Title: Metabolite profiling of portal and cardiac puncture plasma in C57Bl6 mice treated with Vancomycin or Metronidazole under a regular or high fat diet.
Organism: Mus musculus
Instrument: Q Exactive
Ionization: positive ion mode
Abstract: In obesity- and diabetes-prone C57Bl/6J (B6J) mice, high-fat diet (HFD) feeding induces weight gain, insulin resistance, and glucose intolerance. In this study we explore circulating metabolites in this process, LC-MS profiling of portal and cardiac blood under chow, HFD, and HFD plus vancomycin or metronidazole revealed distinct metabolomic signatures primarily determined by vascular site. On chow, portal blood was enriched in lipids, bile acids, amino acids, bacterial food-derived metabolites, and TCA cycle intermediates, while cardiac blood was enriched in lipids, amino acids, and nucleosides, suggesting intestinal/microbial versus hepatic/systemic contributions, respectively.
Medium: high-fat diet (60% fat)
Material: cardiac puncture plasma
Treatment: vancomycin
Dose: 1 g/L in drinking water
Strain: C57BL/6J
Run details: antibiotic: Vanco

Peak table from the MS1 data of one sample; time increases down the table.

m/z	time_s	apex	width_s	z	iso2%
203.077	248	3.5e5	8	-	-
616.171	249	9.6e5	9	1	-
658.505	249	5.7e5	7	1	11
73.039	249	4.3e5	7	-	-
670.178	249	3.8e5	8	-	-
664.156	249	3.3e5	4	-	-
232.189	249	2.7e5	7	-	-
155.042	249	1.0e6	7	-	-
178.118	249	5.5e5	6	-	-
116.046	249	4.2e5	5	-	-
717.158	249	4.2e5	6	1	-
265.112	249	3.6e5	5	-	-
194.065	249	1.1e6	11	1	-
480.790	249	1.8e6	7	-	-
134.057	249	7.7e5	7	1	-
503.865	249	4.4e5	10	-	-
297.034	249	2.3e5	6	-	-
162.054	250	2.6e5	11	-	-
123.080	250	2.0e5	13	-	-
644.489	250	3.4e5	9	-	-
480.833	250	3.1e5	11	-	-
72.044	250	2.5e5	7	-	-
267.057	250	1.7e6	7	1	-
505.864	250	4.5e5	10	-	-
104.045	250	2.7e5	5	-	-
342.246	250	2.0e5	11	-	-
287.108	251	4.9e5	8	1	-
470.348	251	3.0e5	11	-	-
499.368	251	2.0e5	11	-	-
282.153	251	4.1e5	9	-	-
174.075	251	2.7e5	14	-	-
510.203	251	2.6e5	4	-	-
130.158	252	9.7e5	11	-	-
176.091	252	2.0e5	9	-	-
177.038	252	5.1e5	9	-	-
395.045	252	2.5e5	43	-	-
85.039	252	2.2e5	12	-	-
470.849	252	2.2e5	2	-	-
132.076	253	2.0e5	2	-	-
247.116	253	1.9e5	8	-	-
501.051	253	5.8e5	37	-	-
450.045	253	3.1e5	42	-	-
441.327	253	2.9e5	10	2	-
159.028	253	1.1e6	10	-	-
499.054	253	7.8e5	42	-	-
158.080	253	6.3e5	8	-	-
144.065	253	5.1e5	13	-	-
503.048	253	2.8e5	34	-	-
283.173	253	2.8e5	62	-	-
218.065	253	2.5e5	9	-	-
146.055	253	2.4e5	2	-	-
202.052	253	2.0e5	2	-	-
310.184	254	2.3e5	9	-	-
204.085	254	7.1e5	12	1	-
246.078	255	8.6e5	11	-	-
217.103	255	7.1e5	9	-	-
287.042	255	3.9e5	34	-	-
442.057	255	3.8e5	46	-	-
202.070	255	4.8e5	17	-	-
298.094	255	3.8e5	7	1	-
164.037	255	2.2e5	10	-	-
264.088	255	1.9e5	9	-	-
713.060	255	1.9e6	46	-	-
497.057	255	5.7e5	42	-	-
179.044	255	5.7e5	11	-	-
212.148	255	4.1e5	12	1	-
133.085	255	2.8e5	11	-	-
389.053	255	1.9e5	42	-	-
146.055	255	1.7e5	3	-	-
448.048	256	7.1e5	47	-	-
184.059	256	5.0e5	18	-	-
707.069	256	2.3e5	24	-	-
210.058	256	2.1e5	11	-	-
216.122	256	2.1e5	10	-	-
271.090	256	2.1e5	10	-	-
206.044	256	1.9e5	6	-	-
198.075	256	2.2e5	10	-	-
314.089	256	2.0e5	7	-	-
209.054	257	1.9e6	11	-	-
216.085	257	1.0e6	16	-	-
155.044	257	7.9e5	9	1	-
248.093	257	2.6e5	9	-	-
374.090	257	4.0e5	7	1	-
283.048	257	3.8e5	23	-	-
166.049	258	2.7e5	10	-	-
286.101	258	2.3e5	10	-	-
719.052	259	3.6e5	43	-	-
338.047	259	1.7e6	48	-	-
444.054	259	1.0e6	47	-	-
336.050	259	8.7e5	48	-	-
177.042	260	5.9e5	32	-	-
138.054	260	9.6e5	9	1	-
717.054	260	8.9e5	46	-	-
173.066	260	8.0e5	2	-	-
186.075	260	7.2e5	10	-	-
168.065	260	2.6e5	10	-	-
711.063	260	1.6e6	46	-	-
286.074	260	1.1e6	9	1	5
154.060	260	4.2e5	11	-	-
393.048	260	3.7e5	46	-	-
554.053	260	2.0e5	27	-	-
340.044	261	1.3e6	49	-	-
709.066	261	8.0e5	46	1	-
285.045	261	6.2e5	48	-	-
179.040	261	5.3e5	32	-	-
154.068	261	3.6e5	7	-	-
495.060	261	2.0e5	36	-	-
342.042	261	5.9e5	48	-	-
714.058	261	2.4e5	26	-	-
715.057	261	1.5e6	46	-	-
446.051	261	1.1e6	46	-	-
391.050	261	4.1e5	43	-	-
521.381	261	2.2e5	9	-	-
552.057	261	2.2e5	26	-	-
463.339	262	2.8e5	10	-	-
553.056	262	2.0e5	20	-	-
181.036	262	1.9e5	29	-	-
173.066	262	2.5e6	2	-	-
118.086	262	3.4e5	5	-	-
712.061	263	2.1e5	28	-	-
130.060	263	1.1e6	3	-	-
492.361	264	2.4e5	10	-	-
130.158	264	1.3e6	12	-	-
153.040	264	9.6e5	10	1	-
285.080	264	4.8e5	11	1	-
127.111	264	4.0e5	12	1	-
702.530	264	2.5e5	10	-	-
263.101	264	2.2e5	12	-	-
434.319	264	1.9e5	9	-	-
130.060	265	1.3e6	3	1	-
253.163	265	3.5e5	7	-	-
130.158	265	1.5e6	3	-	-
113.034	265	2.8e5	7	-	-
302.068	265	4.8e5	11	1	-
102.066	266	7.0e5	2	-	-
79.021	266	4.5e5	22	-	-
328.230	266	2.2e5	7	-	-
262.036	267	1.9e5	4	-	-
139.049	267	4.3e5	1	-	-
121.071	268	1.9e6	5	1	-
274.120	268	4.1e5	7	1	6
130.158	268	1.5e6	1	-	-
102.066	269	1.5e6	4	1	-
474.203	269	4.2e5	4	1	-
214.154	270	2.4e5	4	1	-
93.036	270	2.0e6	6	-	-
280.091	270	2.3e5	5	-	-
130.158	271	1.8e6	3	-	-
132.076	272	3.0e5	2	-	-
130.049	272	9.1e5	4	-	-
550.625	272	2.2e5	4	1	-
74.096	272	2.0e6	3	-	-
130.049	273	1.6e6	2	-	-
514.374	274	2.5e5	9	1	-
543.394	274	1.9e5	8	2	-
158.026	274	1.0e6	4	-	-
485.353	274	2.9e5	8	-	-
188.091	274	1.8e5	11	-	-
130.158	275	2.4e6	4	-	-
83.060	275	7.8e5	13	-	-
144.981	275	4.2e5	25	-	-
146.979	275	2.6e5	23	-	-
162.054	275	2.1e5	6	-	-
180.064	275	1.4e6	5	1	-
655.310	275	7.8e5	3	1	9
456.332	275	1.9e5	8	-	-
140.999	275	4.1e5	26	-	-
672.337	275	2.1e5	3	1	-
228.106	276	2.1e5	9	-	-
190.070	276	2.8e6	9	1	1
130.049	276	1.9e6	6	-	-
176.054	276	1.2e6	6	-	-
172.059	276	7.2e5	8	1	-
220.018	276	6.3e5	7	-	-
134.044	276	5.0e5	6	-	-
158.044	276	4.5e5	7	-	-
130.158	277	2.5e6	2	-	-
342.137	277	5.2e5	2	-	-
132.076	277	3.4e5	1	-	-
122.096	277	2.1e5	12	-	-
158.026	278	1.1e6	6	-	-
332.328	278	9.7e5	8	1	3
148.059	278	2.8e5	10	-	-
222.015	278	2.1e5	8	-	-
275.067	278	1.8e5	6	-	-
130.158	278	2.6e6	1	-	-
706.145	278	2.1e5	5	1	-
140.106	278	5.3e5	11	1	-
262.072	278	3.2e5	10	1	-
203.051	278	2.0e5	9	-	-
79.021	279	1.4e6	2	-	-
145.049	279	5.8e5	12	-	-
127.038	279	5.2e5	11	-	-
132.076	279	4.5e5	1	-	-
276.072	279	3.3e5	8	-	-
202.052	279	2.1e5	1	-	-
118.049	279	1.8e5	5	-	-
304.297	279	1.6e6	8	1	-
285.088	279	5.1e5	8	1	-
261.088	279	3.8e5	9	-	-
368.422	279	1.7e5	6	-	-
102.127	280	6.6e5	13	1	-
262.178	280	5.5e5	19	1	-
186.221	280	4.5e5	6	1	-
261.129	280	2.8e5	7	-	-
131.162	280	2.5e5	13	-	-
228.267	280	2.4e5	8	1	-
168.031	280	1.4e6	1	-	-
130.049	280	1.7e6	2	-	-
163.059	280	4.0e5	12	1	-
180.085	280	1.1e6	9	1	-
154.016	280	9.7e5	2	-	-
171.042	280	1.8e5	2	-	-
385.271	280	1.8e5	2	-	-
480.274	281	2.2e6	2	1	2
533.322	281	1.8e6	2	1	3
498.285	281	1.1e6	2	1	-
226.036	281	9.7e5	2	1	7
198.042	281	9.0e5	2	-	-
302.068	281	7.8e5	12	-	-
85.028	281	7.3e5	10	-	-
342.137	281	5.3e5	1	-	-
464.280	281	5.2e5	3	1	-
282.277	281	4.1e5	2	1	-
339.286	281	4.0e5	2	1	-
184.026	281	3.7e5	2	-	-
462.264	281	3.4e5	2	1	-
240.069	281	2.9e5	2	-	-
517.327	281	2.9e5	2	1	-
210.096	281	2.8e5	9	-	-
208.026	281	2.8e5	2	-	-
538.277	281	1.9e5	2	1	-
301.072	281	1.9e5	11	-	-
324.058	281	1.9e5	2	-	-
150.054	281	1.7e5	3	-	-
516.296	281	7.6e5	3	1	-
337.271	281	4.9e5	2	1	-
214.037	281	3.2e5	2	-	-
97.028	281	2.8e5	10	-	-
175.998	281	2.0e5	2	-	-
361.270	281	1.7e5	3	-	-
180.031	281	4.1e5	2	-	-
561.352	282	1.9e5	2	-	-
162.075	282	1.0e6	1	-	-
342.136	282	7.8e5	2	-	-
147.075	282	4.1e5	1	-	-
284.204	282	5.3e5	3	-	-
240.179	283	7.5e5	4	-	-
139.053	283	6.0e5	5	-	-
137.045	283	5.7e5	2	-	-
259.073	283	9.3e5	4	-	-
83.016	283	4.0e5	2	-	-
226.127	283	8.3e5	2	-	-
256.173	284	1.2e6	5	-	-
132.076	284	8.0e5	2	-	-
697.204	284	4.0e5	2	-	-
157.027	285	1.6e6	6	-	-
639.980	285	5.4e5	3	-	-
157.041	286	2.1e6	2	-	-
159.990	286	9.8e5	3	-	-
168.065	286	1.1e6	3	-	-
160.049	286	4.0e5	7	-	-
218.047	287	9.4e5	5	-	-
101.003	287	2.4e6	6	-	-
160.033	287	1.7e6	4	-	-
159.933	287	3.4e5	1	-	-
233.061	287	1.0e6	3	-	-
639.971	288	9.4e5	8	-	-
161.026	288	5.6e5	6	-	-
533.273	289	4.3e5	3	-	-
157.029	289	1.9e6	4	-	-
130.158	289	1.3e6	2	-	-
391.098	290	1.3e6	3	-	-
151.061	290	1.1e6	2	-	-
159.990	290	8.8e5	3	-	-
83.015	291	7.8e5	4	-	-
616.171	292	7.1e5	3	-	-
159.988	293	6.5e5	2	-	-
408.287	293	3.2e5	2	-	-
273.082	293	2.1e5	3	-	-
160.048	294	2.4e5	5	-	-
171.148	294	5.5e5	1	-	-
366.098	295	6.8e5	2	-	-
160.030	295	4.9e5	6	-	-
271.090	296	1.7e6	7	-	-
294.001	296	2.2e5	5	-	-
127.038	296	1.7e6	8	-	-
162.075	296	1.4e6	6	-	-
386.143	296	3.9e5	3	-	-
292.101	296	1.9e5	2	-	-
462.263	297	3.3e5	2	-	-
498.285	297	3.2e5	3	-	-
480.274	297	3.2e5	3	-	-
138.042	297	1.2e6	9	-	-
639.961	297	3.1e5	2	-	-
83.016	297	2.8e5	3	-	-
533.322	297	1.3e6	3	1	-
181.089	297	8.2e5	6	-	-
516.296	297	4.0e5	2	-	-
291.067	298	2.0e6	3	-	-
137.039	298	4.3e5	4	-	-
139.052	298	3.0e5	3	-	-
290.073	298	2.9e5	5	-	-
163.059	298	1.8e6	10	-	-
219.025	298	4.0e5	4	-	-
200.100	298	3.8e5	2	-	-
137.051	298	3.7e5	1	-	-
342.136	298	2.9e5	1	-	-
383.113	299	5.5e5	3	-	-
147.075	299	3.4e5	6	-	-
410.048	299	3.4e5	2	-	-
270.083	299	1.7e5	3	-	-
244.077	299	1.4e6	4	1	-
144.065	299	3.9e5	5	-	-
365.102	299	3.9e5	1	-	-
139.049	299	3.5e5	1	-	-
85.028	299	2.5e6	9	-	-
97.028	299	1.2e6	3	-	-
109.028	299	5.3e5	2	-	-
360.147	299	4.2e5	2	-	-
275.991	299	3.6e5	6	-	-
154.062	299	3.3e5	3	-	-
126.021	299	3.2e5	2	-	-
146.052	299	3.2e5	6	-	-
169.027	299	3.0e5	2	-	-
154.049	299	2.5e6	5	-	-
154.068	299	2.4e6	5	-	-
344.079	299	5.6e5	3	-	-
205.055	299	4.5e5	4	-	-
159.990	300	2.5e5	2	-	-
204.085	300	2.4e5	1	-	-
177.065	300	3.3e5	3	-	-
136.038	300	1.3e6	5	-	-
651.528	300	4.3e5	3	1	-
155.052	300	2.4e5	2	-	-
625.513	301	8.6e5	4	1	-
580.411	301	2.8e5	3	-	-
130.049	301	2.3e5	3	-	-
155.069	301	1.8e5	4	-	-
599.499	303	2.8e6	3	1	10
227.149	303	4.8e5	4	-	-
551.392	303	3.5e5	4	-	-
623.497	303	2.5e5	3	1	-
613.513	303	1.8e5	2	1	-
140.999	303	4.3e5	11	-	-
580.913	303	1.9e5	3	-	-
522.872	303	1.9e5	3	2	-
144.981	304	7.2e5	21	-	-
136.061	304	6.7e5	2	-	-
660.465	304	3.0e5	4	-	-
551.893	305	2.1e5	2	-	-
80.020	305	2.7e6	3	-	-
603.530	305	2.6e6	3	1	12
151.096	305	8.7e5	70	-	-
601.515	305	8.1e5	3	1	-
168.122	305	2.0e5	45	-	-
466.172	306	8.6e5	3	1	-
449.145	306	4.4e5	3	1	-
269.099	306	4.2e5	6	-	-
152.056	306	3.8e5	4	-	-
494.203	306	3.5e5	2	1	-
474.324	306	2.1e5	4	-	-
136.061	306	8.9e5	4	-	-
522.371	306	3.8e5	6	-	-
270.107	306	2.3e5	6	-	-
660.966	306	2.3e5	4	-	-
575.499	307	1.4e6	4	1	-
631.444	307	3.9e5	8	2	-
577.515	307	3.7e5	3	1	-
196.125	307	2.0e5	30	-	-
256.174	307	6.0e5	24	-	-
172.096	307	5.3e5	7	-	-
147.075	307	2.0e5	3	-	-
202.052	308	2.3e5	4	-	-
122.096	308	2.1e5	6	-	-
190.106	308	3.7e5	8	-	-
493.350	308	2.2e5	5	-	-
83.060	308	9.6e5	33	-	-
602.425	308	4.4e5	8	2	-
159.030	308	3.4e5	7	-	-
391.099	309	6.2e5	4	1	-
307.024	309	3.5e5	6	-	-
416.282	309	2.3e5	7	-	-
74.096	309	1.6e6	7	-	-
711.498	309	2.2e5	6	-	-
239.147	310	1.4e6	26	1	-
162.075	310	6.4e5	1	-	-
573.404	310	4.9e5	8	2	-
342.137	310	3.8e5	1	-	-
132.076	310	3.6e5	4	-	-
284.204	310	2.8e5	18	-	-
364.118	310	2.8e5	1	-	-
256.067	310	2.8e5	4	-	-
85.039	310	2.3e5	25	-	-
226.127	310	2.1e5	7	-	-
263.072	310	8.1e5	12	-	-
328.230	310	2.9e5	7	1	-
264.132	310	2.0e5	22	1	-
80.020	311	1.4e6	1	-	-
305.154	311	2.0e5	7	-	-
